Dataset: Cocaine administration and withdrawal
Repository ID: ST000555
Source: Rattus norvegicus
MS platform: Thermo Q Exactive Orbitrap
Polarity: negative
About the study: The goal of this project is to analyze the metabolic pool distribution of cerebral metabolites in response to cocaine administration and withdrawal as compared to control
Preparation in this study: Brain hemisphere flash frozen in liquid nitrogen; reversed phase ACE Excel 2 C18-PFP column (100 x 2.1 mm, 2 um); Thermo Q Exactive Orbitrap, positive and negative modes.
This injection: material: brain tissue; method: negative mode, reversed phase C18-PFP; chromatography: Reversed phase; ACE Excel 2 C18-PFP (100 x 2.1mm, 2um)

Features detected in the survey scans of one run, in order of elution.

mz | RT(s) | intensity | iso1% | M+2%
359.1 | 51 | 2.8e4 | 18 | -
605.0 | 51 | 1.4e4 | - | -
276.1 | 51 | 1.1e4 | - | -
820.2 | 51 | 9.5e3 | - | -
545.2 | 51 | 8.9e3 | 19 | -
845.1 | 51 | 7.8e3 | - | -
763.2 | 52 | 1.9e4 | 33 | 15
710.9 | 52 | 1.5e4 | - | -
332.1 | 52 | 6.2e3 | - | -
387.0 | 52 | 2.9e4 | 20 | -
455.9 | 52 | 1.7e4 | 22 | 7
533.9 | 53 | 1.9e4 | 19 | -
262.1 | 53 | 1.1e4 | - | -
245.2 | 53 | 5.6e3 | - | -
228.1 | 53 | 7.7e3 | - | -
567.1 | 53 | 7.5e3 | 23 | -
237.1 | 54 | 5.7e3 | - | -
513.2 | 54 | 5.5e3 | 33 | -
831.1 | 54 | 1.9e4 | 26 | 15
318.1 | 54 | 1.2e4 | 12 | 15
461.2 | 54 | 6.2e3 | - | -
668.1 | 55 | 9.8e3 | 26 | -
222.1 | 55 | 9.4e3 | - | -
333.1 | 55 | 8.7e3 | 28 | -
587.1 | 55 | 1.0e4 | - | -
612.2 | 55 | 1.0e4 | 40 | -
647.1 | 55 | 7.7e3 | 21 | -
346.3 | 55 | 6.8e3 | - | -
195.3 | 56 | 8.6e3 | - | -
393.2 | 56 | 8.4e3 | 23 | -
309.2 | 56 | 6.4e3 | 34 | -
867.1 | 56 | 2.2e4 | 40 | -
357.2 | 56 | 1.6e4 | - | -
265.2 | 56 | 1.3e4 | 17 | -
949.2 | 57 | 1.3e4 | 43 | -
166.1 | 57 | 5.4e3 | - | -
288.2 | 57 | 9.9e3 | 18 | -
205.0 | 57 | 8.8e3 | 16 | -
971.1 | 57 | 8.0e3 | - | -
123.1 | 57 | 6.9e3 | - | -
